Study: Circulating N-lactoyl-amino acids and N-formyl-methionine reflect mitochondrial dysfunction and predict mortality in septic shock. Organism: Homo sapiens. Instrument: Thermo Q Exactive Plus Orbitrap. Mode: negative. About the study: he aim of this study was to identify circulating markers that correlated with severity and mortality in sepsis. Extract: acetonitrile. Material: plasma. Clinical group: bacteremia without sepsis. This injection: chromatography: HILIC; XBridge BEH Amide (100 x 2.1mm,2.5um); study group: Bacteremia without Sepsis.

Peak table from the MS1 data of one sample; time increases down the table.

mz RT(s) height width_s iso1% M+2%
232.059 87 7.7e5 6 23 -
218.997 87 6.9e5 5 - -
197.155 87 5.8e5 5 - -
291.125 87 4.8e5 4 35 -
237.150 87 4.5e5 4 - -
146.061 87 4.3e5 5 - -
166.051 87 3.7e5 4 - -
583.257 87 3.5e5 4 - -
212.075 87 3.5e5 73 - -
415.217 87 3.2e5 4 - -
431.317 87 3.0e5 9 24 -
155.062 87 3.0e5 5 - -
147.028 87 3.0e5 7 - -
130.059 87 2.4e5 5 - -
190.051 87 2.4e5 4 - -
196.044 87 2.2e5 5 - -
573.453 87 2.0e5 8 54 -
295.228 87 1.9e5 5 - -
130.066 87 1.7e5 5 - -
96.960 87 1.7e5 5 - -
575.469 87 1.6e5 8 - -
169.014 87 1.5e5 5 - -
190.966 87 1.4e5 5 - -
443.175 87 1.2e5 5 - -
203.002 87 1.0e5 5 - -
187.007 87 1.0e5 6 - -
244.977 87 9.1e4 5 - -
127.001 87 4.5e4 5 - -
206.997 89 5.7e5 6 - -
892.607 89 4.9e5 7 51 23
94.030 89 4.8e5 6 - -
185.155 89 3.0e5 5 - -
419.208 89 2.3e5 5 - -
329.176 89 2.1e5 6 - -
107.038 89 1.9e5 8 - -
311.223 89 1.9e5 6 - -
890.592 89 1.6e5 5 - -
108.046 89 1.6e5 6 - -
219.992 89 1.5e5 5 - -
267.197 89 1.4e5 5 - -
